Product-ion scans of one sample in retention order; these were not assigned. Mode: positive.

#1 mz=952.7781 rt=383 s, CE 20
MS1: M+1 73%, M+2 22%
262.253 [999], 263.261 [152], 264.227 [61], 272.234 [100], 504.483 [48], 516.483 [639], 517.456 [44], 517.485 [115], 518.523 [37], 534.481 [149], 535.484 [45], 535.509 [67], 536.493 [237], 934.768 [709], 935.765 [599], 935.813 [249], 936.722 [69], 936.786 [197]

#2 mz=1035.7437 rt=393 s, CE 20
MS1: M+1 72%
239.245 [12], 240.238 [7], 263.229 [7], 336.261 [13], 337.262 [6], 338.294 [8], 383.285 [9], 565.238 [7], 743.347 [92], 743.501 [8], 757.500 [13], 757.544 [38], 758.488 [6], 758.531 [39], 779.499 [7], 780.518 [6], 1030.427 [6], 1035.739 [999]

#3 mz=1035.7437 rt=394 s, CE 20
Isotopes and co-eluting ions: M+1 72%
163.151 [7], 239.237 [16], 262.230 [8], 335.256 [38], 337.251 [6], 397.252 [6], 402.300 [7], 423.285 [6], 521.723 [7], 598.477 [6], 615.475 [54], 757.504 [29], 757.535 [10], 758.506 [25], 779.521 [7], 875.503 [49], 1033.796 [6], 1035.746 [999]

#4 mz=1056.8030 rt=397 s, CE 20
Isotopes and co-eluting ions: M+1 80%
261.226 [83], 265.254 [122], 269.238 [115], 335.253 [337], 335.272 [157], 337.258 [176], 337.277 [417], 339.290 [240], 363.252 [104], 371.257 [150], 526.466 [84], 597.477 [130], 598.494 [138], 599.504 [211], 615.493 [311], 616.492 [110], 720.507 [177], 1056.793 [999]

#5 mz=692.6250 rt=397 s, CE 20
262.247 [244], 262.263 [576], 280.256 [150], 280.269 [235], 298.277 [190], 395.338 [137], 397.382 [150], 398.385 [144], 576.494 [366], 585.807 [131], 656.638 [253], 657.570 [389], 657.599 [255], 658.576 [123], 659.587 [258], 676.664 [999], 677.648 [163], 677.686 [286]

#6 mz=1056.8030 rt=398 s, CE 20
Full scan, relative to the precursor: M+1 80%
159.113 [321], 261.222 [306], 263.235 [122], 277.218 [172], 279.231 [225], 335.260 [640], 337.276 [646], 339.283 [188], 409.289 [136], 426.276 [123], 427.305 [122], 458.344 [158], 573.439 [129], 615.501 [346], 616.501 [222], 617.485 [167], 617.528 [241], 1056.797 [999]

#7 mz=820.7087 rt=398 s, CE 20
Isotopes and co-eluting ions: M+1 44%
262.251 [999], 262.265 [194], 263.232 [43], 263.257 [124], 263.268 [40], 264.273 [32], 522.476 [84], 523.491 [49], 524.489 [130], 549.466 [31], 789.669 [35], 802.711 [301], 803.696 [174], 803.755 [209]

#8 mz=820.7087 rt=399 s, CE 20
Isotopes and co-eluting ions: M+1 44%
217.187 [52], 219.779 [64], 262.247 [366], 262.257 [999], 263.253 [378], 522.471 [141], 522.491 [98], 523.479 [62], 524.464 [96], 524.481 [234], 524.510 [62], 525.466 [31], 525.490 [105], 802.709 [440], 803.702 [396], 803.738 [255], 804.707 [89]

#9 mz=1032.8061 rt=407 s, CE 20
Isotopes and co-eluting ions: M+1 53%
149.135 [133], 185.054 [270], 239.237 [292], 335.255 [999], 335.278 [177], 337.247 [236], 337.276 [781], 338.285 [196], 383.264 [341], 383.287 [134], 401.272 [389], 401.295 [413], 402.283 [184], 597.475 [355], 597.511 [347], 615.501 [757], 616.492 [181], 616.513 [235]

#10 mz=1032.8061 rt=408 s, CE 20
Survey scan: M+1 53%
239.239 [328], 261.228 [159], 313.265 [249], 314.261 [214], 335.251 [374], 335.261 [856], 337.271 [999], 338.268 [177], 339.298 [126], 383.276 [265], 401.293 [354], 503.397 [146], 597.489 [289], 598.486 [175], 615.497 [765], 616.489 [158], 616.515 [185], 1032.804 [704]

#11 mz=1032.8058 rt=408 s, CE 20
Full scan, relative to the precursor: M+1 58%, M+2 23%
149.135 [94], 239.237 [260], 257.257 [228], 261.216 [140], 261.229 [90], 313.273 [250], 335.247 [264], 335.261 [299], 336.266 [267], 337.266 [466], 337.281 [324], 338.280 [217], 383.278 [310], 401.290 [566], 597.488 [485], 615.500 [999], 616.501 [348], 1032.811 [390]

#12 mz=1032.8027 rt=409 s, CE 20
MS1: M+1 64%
239.238 [336], 261.215 [135], 313.274 [466], 335.258 [838], 336.261 [178], 337.269 [999], 337.280 [568], 383.278 [331], 401.281 [253], 401.298 [380], 573.488 [138], 575.509 [218], 591.500 [141], 597.495 [140], 615.491 [561], 615.521 [144], 616.504 [292], 1032.805 [914]

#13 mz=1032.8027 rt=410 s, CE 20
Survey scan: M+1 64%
239.235 [318], 261.220 [187], 262.191 [113], 313.271 [480], 335.259 [911], 337.274 [999], 338.283 [117], 383.280 [157], 401.292 [444], 402.296 [107], 407.274 [164], 573.489 [170], 575.511 [176], 576.498 [117], 597.483 [233], 615.502 [619], 616.499 [210], 1032.817 [623]

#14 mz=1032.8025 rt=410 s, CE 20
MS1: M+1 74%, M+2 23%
239.241 [266], 261.220 [248], 287.204 [122], 313.275 [607], 335.261 [869], 336.257 [195], 337.268 [793], 337.288 [426], 338.281 [255], 339.284 [186], 401.289 [470], 573.487 [223], 575.499 [188], 591.479 [144], 597.484 [360], 615.500 [821], 616.506 [299], 1032.804 [999]

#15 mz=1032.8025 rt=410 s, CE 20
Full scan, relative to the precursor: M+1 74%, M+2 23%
239.235 [399], 261.216 [205], 313.267 [999], 335.259 [622], 336.262 [138], 337.266 [450], 337.281 [404], 338.282 [126], 383.282 [195], 401.282 [285], 401.300 [135], 573.493 [160], 575.511 [330], 597.485 [334], 615.471 [179], 615.495 [650], 616.504 [196], 1032.802 [782]

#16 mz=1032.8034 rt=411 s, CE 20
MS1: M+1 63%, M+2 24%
239.238 [294], 261.218 [189], 261.229 [210], 313.273 [758], 314.273 [212], 335.256 [999], 336.239 [288], 337.269 [891], 337.284 [382], 383.280 [220], 401.293 [419], 402.297 [183], 575.508 [202], 597.490 [226], 598.468 [175], 615.503 [349], 616.494 [182], 1032.805 [775]

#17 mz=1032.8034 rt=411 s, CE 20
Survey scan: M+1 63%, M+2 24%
239.236 [273], 245.239 [173], 261.217 [218], 313.273 [902], 314.274 [166], 335.259 [989], 336.263 [173], 337.274 [792], 383.282 [339], 401.296 [303], 573.483 [330], 575.504 [366], 598.492 [206], 609.533 [188], 615.459 [177], 615.496 [804], 616.485 [226], 1032.794 [999]

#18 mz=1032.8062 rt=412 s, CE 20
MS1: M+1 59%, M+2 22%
239.239 [203], 239.252 [168], 261.221 [227], 313.262 [365], 313.279 [585], 313.299 [253], 335.247 [320], 335.260 [581], 337.273 [999], 338.270 [314], 338.283 [221], 401.290 [641], 575.502 [329], 582.047 [177], 597.506 [212], 598.502 [311], 615.505 [302], 616.507 [230]

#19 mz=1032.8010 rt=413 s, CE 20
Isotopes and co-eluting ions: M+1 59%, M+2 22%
175.161 [353], 239.238 [443], 240.222 [352], 261.224 [286], 313.267 [999], 313.283 [706], 314.279 [519], 335.258 [840], 336.259 [335], 337.273 [739], 338.275 [248], 573.476 [311], 575.509 [337], 615.481 [413], 615.503 [264], 616.512 [460], 630.445 [392], 1032.800 [657]

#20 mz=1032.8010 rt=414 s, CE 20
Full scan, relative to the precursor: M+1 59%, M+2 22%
109.107 [153], 135.126 [279], 261.221 [218], 313.278 [999], 314.277 [638], 335.261 [439], 337.258 [236], 337.279 [737], 356.267 [155], 383.277 [128], 383.299 [174], 425.292 [127], 575.490 [301], 575.525 [267], 615.498 [440], 616.491 [216], 732.574 [322], 1032.786 [597]

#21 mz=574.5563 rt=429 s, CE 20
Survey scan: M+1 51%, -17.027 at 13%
109.105 [235], 111.118 [999], 112.126 [337], 113.859 [355], 122.100 [229], 153.127 [138], 197.076 [241], 197.136 [175], 211.216 [162], 220.075 [265], 229.202 [169], 254.006 [175], 278.211 [156], 279.236 [415], 291.246 [144], 296.252 [139], 296.269 [367], 558.544 [307]

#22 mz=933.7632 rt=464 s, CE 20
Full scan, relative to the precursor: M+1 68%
135.085 [289], 254.274 [229], 261.214 [277], 292.077 [265], 503.404 [289], 505.416 [337], 617.498 [999], 755.665 [217], 897.959 [265], 933.755 [574]

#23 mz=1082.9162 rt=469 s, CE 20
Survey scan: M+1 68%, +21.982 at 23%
262.257 [108], 280.255 [53], 280.268 [79], 384.381 [84], 646.604 [68], 646.643 [40], 664.628 [659], 665.631 [263], 665.663 [61], 669.563 [51], 682.502 [42], 682.634 [999], 683.638 [440], 684.633 [122], 684.662 [49], 1064.936 [51], 1066.919 [40], 1082.904 [133]

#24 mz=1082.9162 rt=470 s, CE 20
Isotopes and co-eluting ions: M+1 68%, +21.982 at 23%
161.129 [33], 239.224 [123], 262.253 [65], 280.269 [57], 298.261 [32], 411.399 [39], 628.555 [54], 646.596 [102], 664.625 [594], 665.623 [295], 682.634 [999], 683.636 [510], 1065.936 [59], 1082.905 [172]

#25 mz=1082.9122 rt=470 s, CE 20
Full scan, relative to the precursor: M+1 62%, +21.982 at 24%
280.256 [58], 280.267 [35], 384.391 [34], 629.603 [46], 646.617 [54], 647.611 [71], 664.620 [879], 665.632 [230], 666.636 [31], 682.629 [999], 682.653 [370], 683.634 [575], 684.626 [53], 684.658 [72], 1064.938 [33], 1065.943 [54], 1082.914 [218]

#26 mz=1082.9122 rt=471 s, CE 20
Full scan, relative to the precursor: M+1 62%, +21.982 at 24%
262.255 [71], 263.246 [45], 280.268 [87], 298.263 [36], 298.291 [34], 384.382 [101], 646.607 [38], 647.626 [48], 652.428 [59], 664.622 [828], 665.588 [38], 665.629 [321], 666.618 [35], 666.655 [39], 682.638 [999], 683.641 [504], 684.628 [93], 1064.938 [35]

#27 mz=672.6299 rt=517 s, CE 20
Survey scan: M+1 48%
139.073 [50], 151.076 [635], 152.080 [95], 153.090 [84], 273.225 [46], 389.301 [32], 417.374 [999], 418.375 [375], 419.380 [60], 655.611 [138], 656.613 [34]

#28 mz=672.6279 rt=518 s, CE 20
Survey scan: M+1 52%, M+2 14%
135.088 [43], 151.076 [626], 152.077 [41], 153.091 [85], 417.331 [31], 417.368 [999], 418.371 [194], 418.389 [92], 655.597 [79], 655.617 [31], 656.609 [57]

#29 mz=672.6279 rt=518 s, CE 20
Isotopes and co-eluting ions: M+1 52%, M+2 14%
151.076 [605], 152.074 [52], 152.081 [66], 153.090 [221], 153.100 [35], 189.128 [30], 389.245 [52], 389.309 [33], 417.368 [999], 417.385 [527], 418.377 [413], 576.516 [31], 655.608 [128], 656.581 [48]

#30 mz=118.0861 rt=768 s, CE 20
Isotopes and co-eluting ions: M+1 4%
118.085 [999]

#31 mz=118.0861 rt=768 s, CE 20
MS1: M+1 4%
118.083 [999]

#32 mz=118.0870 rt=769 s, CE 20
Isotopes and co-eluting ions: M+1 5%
113.024 [353], 118.084 [999]

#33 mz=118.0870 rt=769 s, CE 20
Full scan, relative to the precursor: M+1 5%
118.088 [999]

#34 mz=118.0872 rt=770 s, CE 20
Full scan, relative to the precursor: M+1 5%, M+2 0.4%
100.157 [690], 118.086 [999]

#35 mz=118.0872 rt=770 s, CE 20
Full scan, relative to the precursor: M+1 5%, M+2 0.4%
118.083 [999]

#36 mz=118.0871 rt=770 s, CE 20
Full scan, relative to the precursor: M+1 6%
114.107 [999]

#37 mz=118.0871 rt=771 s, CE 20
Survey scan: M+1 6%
118.087 [999]

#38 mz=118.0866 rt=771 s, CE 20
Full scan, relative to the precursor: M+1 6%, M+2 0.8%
118.088 [999]

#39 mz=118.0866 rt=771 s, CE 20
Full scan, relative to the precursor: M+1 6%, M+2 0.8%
118.090 [999]

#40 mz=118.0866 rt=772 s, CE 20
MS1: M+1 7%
103.858 [999]

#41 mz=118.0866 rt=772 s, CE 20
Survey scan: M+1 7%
118.079 [999], 118.092 [904]

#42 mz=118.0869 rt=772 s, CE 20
102.650 [629], 116.170 [194], 118.089 [999]

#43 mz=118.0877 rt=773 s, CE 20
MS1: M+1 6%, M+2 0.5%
107.953 [585], 110.729 [280], 118.087 [999]

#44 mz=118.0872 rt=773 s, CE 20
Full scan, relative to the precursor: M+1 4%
113.327 [77], 118.087 [999]

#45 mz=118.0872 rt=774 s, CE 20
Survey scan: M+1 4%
118.088 [999], 118.095 [833]

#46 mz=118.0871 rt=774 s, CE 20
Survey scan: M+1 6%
118.080 [999], 118.094 [462]

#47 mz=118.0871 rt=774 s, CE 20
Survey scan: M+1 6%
118.086 [999]

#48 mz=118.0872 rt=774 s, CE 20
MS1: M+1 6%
110.963 [999], 115.522 [322], 118.083 [372], 118.090 [406]

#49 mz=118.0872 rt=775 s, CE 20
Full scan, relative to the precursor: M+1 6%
113.020 [999], 118.087 [806]

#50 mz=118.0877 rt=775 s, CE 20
118.079 [358], 118.086 [999]

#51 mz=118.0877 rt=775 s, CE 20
118.086 [999]

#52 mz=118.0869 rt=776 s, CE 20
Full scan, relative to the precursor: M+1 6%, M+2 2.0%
118.086 [999]

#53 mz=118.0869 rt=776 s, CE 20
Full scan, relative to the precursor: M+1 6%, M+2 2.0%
118.088 [563], 118.094 [999]

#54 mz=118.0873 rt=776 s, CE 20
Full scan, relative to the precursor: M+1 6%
118.075 [999], 118.084 [454]

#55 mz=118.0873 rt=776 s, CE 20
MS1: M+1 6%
118.088 [999]

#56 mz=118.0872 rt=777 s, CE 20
118.085 [999]

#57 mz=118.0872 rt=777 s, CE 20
118.089 [999]

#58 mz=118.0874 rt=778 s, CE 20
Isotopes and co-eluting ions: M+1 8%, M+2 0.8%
118.083 [999]

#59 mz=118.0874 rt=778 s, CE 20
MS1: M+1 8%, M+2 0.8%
118.086 [999]

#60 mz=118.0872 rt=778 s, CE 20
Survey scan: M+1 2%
101.673 [628], 105.571 [999], 108.812 [771]

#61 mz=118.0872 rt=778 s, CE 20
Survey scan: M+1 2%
118.082 [999]

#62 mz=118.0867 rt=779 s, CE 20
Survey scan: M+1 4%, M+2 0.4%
105.681 [616], 118.084 [999]

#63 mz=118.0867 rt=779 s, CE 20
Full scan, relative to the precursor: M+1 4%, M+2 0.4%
118.087 [999]

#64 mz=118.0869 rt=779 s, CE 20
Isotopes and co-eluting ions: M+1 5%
118.081 [999]

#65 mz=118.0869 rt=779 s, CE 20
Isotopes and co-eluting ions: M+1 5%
118.088 [999]

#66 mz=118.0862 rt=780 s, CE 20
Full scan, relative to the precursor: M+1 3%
112.365 [447], 118.089 [999]

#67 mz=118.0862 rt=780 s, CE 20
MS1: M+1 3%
118.081 [999]

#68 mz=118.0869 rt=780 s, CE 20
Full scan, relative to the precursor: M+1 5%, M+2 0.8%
118.088 [999]

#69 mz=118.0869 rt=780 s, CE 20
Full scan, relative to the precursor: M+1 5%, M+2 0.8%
118.085 [999]

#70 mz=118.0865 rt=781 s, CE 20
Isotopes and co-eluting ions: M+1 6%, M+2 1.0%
118.089 [999]

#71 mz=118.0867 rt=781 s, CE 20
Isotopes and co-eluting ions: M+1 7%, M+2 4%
109.463 [238], 111.641 [578], 118.090 [999]

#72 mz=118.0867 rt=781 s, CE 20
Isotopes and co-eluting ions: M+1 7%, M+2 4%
118.084 [999]

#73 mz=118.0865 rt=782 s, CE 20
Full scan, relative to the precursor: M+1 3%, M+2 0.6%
118.087 [999]

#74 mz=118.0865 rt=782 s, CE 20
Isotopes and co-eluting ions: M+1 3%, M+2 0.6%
118.083 [511], 118.094 [999]

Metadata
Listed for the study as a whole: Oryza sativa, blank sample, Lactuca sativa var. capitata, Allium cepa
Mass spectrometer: Waters Xevo G2 Q-Tof
Sample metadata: organism: Cucurbita pepo var. melopepo; tissue: fruit storage parenchyma(fruit flesh)
Study: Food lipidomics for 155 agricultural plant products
